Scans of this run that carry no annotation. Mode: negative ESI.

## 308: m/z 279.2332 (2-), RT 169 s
strong (>30%): 279.2335
medium (5-30%): 79.9563 96.9592
weak (<5%): 80.9641 300.3619

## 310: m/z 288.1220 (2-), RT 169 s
strong (>30%): 96.9591 288.1223
weak (<5%): 79.9563 95.9516 300.3519 479.2857

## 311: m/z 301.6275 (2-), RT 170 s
strong (>30%): 79.9563 301.6289
medium (5-30%): 360.2227
weak (<5%): 80.9641 96.9590 106.9794 124.0061 163.0752

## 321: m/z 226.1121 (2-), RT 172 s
strong (>30%): 226.1124
medium (5-30%): 96.9591
weak (<5%): 79.9562 300.3435 311.1338 355.2648

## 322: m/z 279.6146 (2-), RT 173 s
strong (>30%): 96.9591 279.6148
medium (5-30%): 79.9564
weak (<5%): 80.9641 106.9795 300.3587

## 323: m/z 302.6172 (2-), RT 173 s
strong (>30%): 302.6177
medium (5-30%): 79.9564 376.2177
weak (<5%): 80.9641 81.9518 96.9592 106.9795 124.0062 149.0603 229.0179 300.3427

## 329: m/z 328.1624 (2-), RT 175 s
strong (>30%): 96.9592 328.1627
medium (5-30%): 75.0078 85.0285 481.3003
weak (<5%): 79.9565 113.0236 300.3388 319.1565 581.3182

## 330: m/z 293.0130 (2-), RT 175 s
strong (>30%): 213.0557 293.0133
medium (5-30%): 91.0179 135.0080 221.1548 236.1058
weak (<5%): 169.0655 220.1465

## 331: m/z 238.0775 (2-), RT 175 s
strong (>30%): 96.9592 238.0778
medium (5-30%): 379.1959
weak (<5%): 79.9563 300.3525

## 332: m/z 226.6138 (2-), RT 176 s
strong (>30%): 226.6140
medium (5-30%): 96.9592
weak (<5%): 300.3311 300.3732 356.2693

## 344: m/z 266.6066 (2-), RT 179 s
strong (>30%): 266.6096
medium (5-30%): 79.9564 96.9592 290.1438
weak (<5%): 80.9641 95.9511 106.9799 300.3526 453.2196

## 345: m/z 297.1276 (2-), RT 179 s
strong (>30%): 96.9592 183.0119 297.1249
medium (5-30%): 79.9564
weak (<5%): 119.0494 185.1165 197.0267 300.3671

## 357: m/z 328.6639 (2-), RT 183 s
strong (>30%): 96.9591 328.6643
medium (5-30%): 75.0077 482.3047
weak (<5%): 79.9561 85.0286 113.0231 300.3653 481.3008 582.3204

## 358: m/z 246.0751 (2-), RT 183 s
strong (>30%): 246.0752
medium (5-30%): 79.9563 96.9592
weak (<5%): 80.9641 300.3579 395.1905

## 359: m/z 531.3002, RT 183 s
strong (>30%): 96.9592 531.3007
medium (5-30%): 79.9564
weak (<5%): 300.3524

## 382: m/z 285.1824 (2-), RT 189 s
strong (>30%): 285.1818
medium (5-30%): 79.9564 116.0707 130.0866 170.1546
weak (<5%): 57.0334 96.9586 100.0758 183.1497 214.1451 227.1406 300.3315 300.3726

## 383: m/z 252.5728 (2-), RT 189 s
strong (>30%): 79.9564 252.5728
medium (5-30%): 262.1123 425.1893
weak (<5%): 80.9642 106.9798

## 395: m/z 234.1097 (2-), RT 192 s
strong (>30%): 234.1098
medium (5-30%): 96.9592
weak (<5%): 79.9562 98.9549 190.0863 300.3588 371.2573 409.2052

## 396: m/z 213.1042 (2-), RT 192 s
strong (>30%): 79.9563 95.9513 96.9591 213.1036 273.1176 367.1956 382.2191
medium (5-30%): 93.0332 133.0292 163.0749 219.0695 233.0865 286.1248 287.1331 300.1394 300.3423 301.1471 346.2136
weak (<5%): 133.0388 155.1652

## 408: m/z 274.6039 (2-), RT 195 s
strong (>30%): 274.6046
medium (5-30%): 79.9564 96.9591 195.0662
weak (<5%): 80.9641 95.9510 106.9799 300.3515

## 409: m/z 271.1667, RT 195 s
strong (>30%): 271.1665
medium (5-30%): 116.0708 156.1388
weak (<5%): 88.0392 89.0231 96.9593 100.0757 140.1071 169.1335 182.0818 183.1495 200.1294 213.1251 235.1175

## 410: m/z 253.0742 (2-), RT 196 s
strong (>30%): 79.9563 96.9592
medium (5-30%): 80.9641 262.1122 263.1153 426.1920
weak (<5%): 106.9798

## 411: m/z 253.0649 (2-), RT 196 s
strong (>30%): 79.9563 253.0668
medium (5-30%): 80.9642 96.9591 262.1121 263.1154
weak (<5%): 426.1908

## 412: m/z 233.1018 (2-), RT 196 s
strong (>30%): 96.9592 233.1019
medium (5-30%): 79.9563
weak (<5%): 120.0807

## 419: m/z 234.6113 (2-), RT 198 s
strong (>30%): 234.6115
medium (5-30%): 96.9591
weak (<5%): 79.9563 98.9550 300.3507 372.2628

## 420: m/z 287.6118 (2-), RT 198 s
strong (>30%): 287.6123
medium (5-30%): 79.9564 96.9591
weak (<5%): 80.9639 106.9799 124.0066 300.3525 478.2657

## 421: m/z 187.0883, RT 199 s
strong (>30%): 79.9563 107.0493
medium (5-30%): 63.9613 80.9642 187.0873

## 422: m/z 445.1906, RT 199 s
strong (>30%): 96.9592 445.1909
medium (5-30%): 79.9564
weak (<5%): 80.9641

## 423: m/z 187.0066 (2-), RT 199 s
strong (>30%): 79.9563 107.0493 187.0068
medium (5-30%): 63.9614 80.9641

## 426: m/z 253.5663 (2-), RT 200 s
strong (>30%): 253.5672
medium (5-30%): 79.9564 96.9591
weak (<5%): 80.9642 81.9521 262.1123 264.1091 300.3406 410.1733 427.1855

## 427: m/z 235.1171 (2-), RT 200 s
strong (>30%): 235.1165
medium (5-30%): 96.9591 98.9550
weak (<5%): 79.9563 95.9509 98.9628 220.1468 300.3287 300.3721 329.1441 371.2600 373.2705

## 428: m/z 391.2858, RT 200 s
strong (>30%): 391.2863
weak (<5%): 300.3511

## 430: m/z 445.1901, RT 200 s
strong (>30%): 96.9592 445.1909
medium (5-30%): 79.9563
weak (<5%): 80.9642 300.3434

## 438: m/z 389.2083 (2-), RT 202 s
strong (>30%): 134.0967 389.2079
medium (5-30%): 124.0759 178.0870 220.1343 257.1664 264.1248 300.3432
weak (<5%): 95.0365 303.1713

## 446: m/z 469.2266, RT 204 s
strong (>30%): 96.9592 469.2273
medium (5-30%): 79.9563

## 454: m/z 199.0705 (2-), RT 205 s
strong (>30%): 79.9564 93.0336
medium (5-30%): 163.0759

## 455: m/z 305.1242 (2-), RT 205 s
strong (>30%): 96.9592 305.1253
medium (5-30%): 211.0763
weak (<5%): 79.9564 93.0336

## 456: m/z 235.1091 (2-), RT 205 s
strong (>30%): 96.9592
medium (5-30%): 79.9563 95.9513 329.1436
weak (<5%): 98.9550

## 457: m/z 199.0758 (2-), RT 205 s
strong (>30%): 79.9563 93.0336 199.0756
medium (5-30%): 163.0759 318.1840

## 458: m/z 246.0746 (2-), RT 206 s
strong (>30%): 96.9592 246.0753
medium (5-30%): 79.9564 395.1904

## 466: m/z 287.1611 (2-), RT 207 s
strong (>30%): 243.1354 287.1616
medium (5-30%): 74.0237 79.9563 96.9594 128.1072 163.0760 172.0970 181.1343 207.0663
weak (<5%): 130.0864 199.1454

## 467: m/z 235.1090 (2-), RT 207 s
strong (>30%): 96.9592
medium (5-30%): 79.9564 95.9513

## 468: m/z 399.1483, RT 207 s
strong (>30%): 79.9564 399.1492
medium (5-30%): 163.0760
weak (<5%): 80.9642 150.0682 243.0340 300.3419 319.1920

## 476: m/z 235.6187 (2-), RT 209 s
strong (>30%): 235.6194
medium (5-30%): 96.9591
weak (<5%): 79.9563 95.9512 98.9552 300.3615 330.1466 374.2789

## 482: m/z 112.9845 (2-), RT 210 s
strong (>30%): 68.9947
medium (5-30%): 112.9847

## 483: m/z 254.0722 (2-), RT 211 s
strong (>30%): 254.0724
medium (5-30%): 79.9563 96.9592
weak (<5%): 80.9642 98.9550 300.3427 411.1851

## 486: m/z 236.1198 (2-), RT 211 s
strong (>30%): 236.1183
medium (5-30%): 96.9591 98.9547
weak (<5%): 79.9563 81.9520 97.9477 98.9630 331.1423

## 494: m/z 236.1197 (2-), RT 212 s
strong (>30%): 236.1183
medium (5-30%): 96.9591 98.9551
weak (<5%): 79.9563 81.9521 98.9628 331.1431

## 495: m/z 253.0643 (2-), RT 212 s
strong (>30%): 253.0650
medium (5-30%): 79.9564 80.9642 96.9591
weak (<5%): 300.3381 409.1698

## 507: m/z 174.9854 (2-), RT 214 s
strong (>30%): 68.9947 112.9847
medium (5-30%): 73.0285

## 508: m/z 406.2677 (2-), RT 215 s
strong (>30%): 406.2689
weak (<5%): 123.0807 300.3437 316.1967

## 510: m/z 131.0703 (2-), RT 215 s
strong (>30%): 85.0649 131.0706
medium (5-30%): 69.0336

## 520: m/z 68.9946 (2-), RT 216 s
strong (>30%): 68.9947

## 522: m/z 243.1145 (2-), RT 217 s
strong (>30%): 243.1143
medium (5-30%): 96.9591
weak (<5%): 59.0128 79.9563 88.0393 98.9544 128.1074 130.0867 172.0981 300.3435 345.1370 389.2702 427.2170

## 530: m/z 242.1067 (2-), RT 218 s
strong (>30%): 242.1074
medium (5-30%): 96.9591
weak (<5%): 79.9563 145.0602

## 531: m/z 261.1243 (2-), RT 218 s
strong (>30%): 114.0552 261.1251
medium (5-30%): 79.9565 91.0544 96.9592
weak (<5%): 173.0450 181.0501

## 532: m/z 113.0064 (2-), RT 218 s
strong (>30%): 68.9947

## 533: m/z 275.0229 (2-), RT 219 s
strong (>30%): 150.0316 195.0661 275.0237
medium (5-30%): 122.0364 165.0552

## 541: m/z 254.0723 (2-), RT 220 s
strong (>30%): 254.0730
medium (5-30%): 79.9564 96.9592
weak (<5%): 80.9641 300.3409 411.1871

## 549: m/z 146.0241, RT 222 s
strong (>30%): 146.0241
weak (<5%): 84.0938 88.0474 106.9554 133.1360

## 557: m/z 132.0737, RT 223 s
strong (>30%): 86.0682 132.0740
medium (5-30%): 85.0648
weak (<5%): 70.0367

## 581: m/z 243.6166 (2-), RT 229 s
strong (>30%): 243.6168
medium (5-30%): 96.9591
weak (<5%): 79.9562 300.3503

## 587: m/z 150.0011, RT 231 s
strong (>30%): 150.0013
medium (5-30%): 107.0367
weak (<5%): 108.0440 122.0057

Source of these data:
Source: Homo sapiens
Mass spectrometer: Thermo Q Exactive HF hybrid Orbitrap
Preparation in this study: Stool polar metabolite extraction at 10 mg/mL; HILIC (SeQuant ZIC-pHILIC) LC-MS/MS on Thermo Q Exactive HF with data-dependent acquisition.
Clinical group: peanut allergic
Time: infancy
Material: feces
Sample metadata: allergic infant: Allergic infant; chromatography: HILIC; SeQuant ZIC-pHILIC (150 x 2.1 mm,5um)
Title: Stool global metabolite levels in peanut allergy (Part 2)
